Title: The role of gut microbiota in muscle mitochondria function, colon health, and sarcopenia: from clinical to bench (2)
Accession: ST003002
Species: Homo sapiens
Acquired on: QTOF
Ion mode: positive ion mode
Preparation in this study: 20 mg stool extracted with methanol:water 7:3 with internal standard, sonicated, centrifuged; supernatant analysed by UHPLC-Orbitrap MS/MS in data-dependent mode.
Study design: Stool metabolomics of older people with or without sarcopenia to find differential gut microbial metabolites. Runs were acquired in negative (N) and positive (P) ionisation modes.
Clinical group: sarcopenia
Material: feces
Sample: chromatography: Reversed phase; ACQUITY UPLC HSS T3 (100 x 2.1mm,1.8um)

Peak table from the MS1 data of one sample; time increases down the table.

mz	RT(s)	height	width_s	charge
250.144	98	8.2e2	8	-
113.963	98	7.1e2	17	-
259.176	98	4.8e2	12	-
322.176	98	4.4e2	9	-
192.065	98	3.5e2	3	-
308.125	98	3.2e2	3	-
151.123	98	1.4e3	8	-
142.977	98	8.1e2	14	-
282.134	98	7.6e2	7	-
145.008	98	5.7e2	66	-
177.948	98	3.1e2	10	-
252.123	99	4.3e2	4	-
263.102	99	4.3e2	13	-
208.097	99	3.9e2	5	-
226.117	99	3.5e2	3	-
312.147	99	3.4e2	3	-
251.102	99	3.4e2	5	-
100.944	99	3.3e2	13	-
227.149	99	1.6e3	5	-
131.950	99	1.3e3	41	-
126.103	99	7.2e2	6	-
175.028	99	6.8e2	74	-
171.966	99	6.6e2	37	-
112.953	99	5.7e2	44	-
131.930	99	5.3e2	14	-
189.113	99	5.2e2	3	-
116.071	99	5.2e2	34	-
200.139	99	4.7e2	3	-
152.071	99	3.7e2	5	-
273.144	99	3.5e2	7	-
217.191	99	3.1e2	5	-
211.107	100	1.4e3	7	-
109.076	100	1.2e3	5	-
221.091	100	8.7e2	8	-
70.958	100	7.7e2	79	-
359.217	100	7.1e2	5	-
163.086	100	4.6e2	5	-
283.131	100	4.4e2	24	-
85.029	100	3.9e2	17	-
194.165	100	3.8e2	6	-
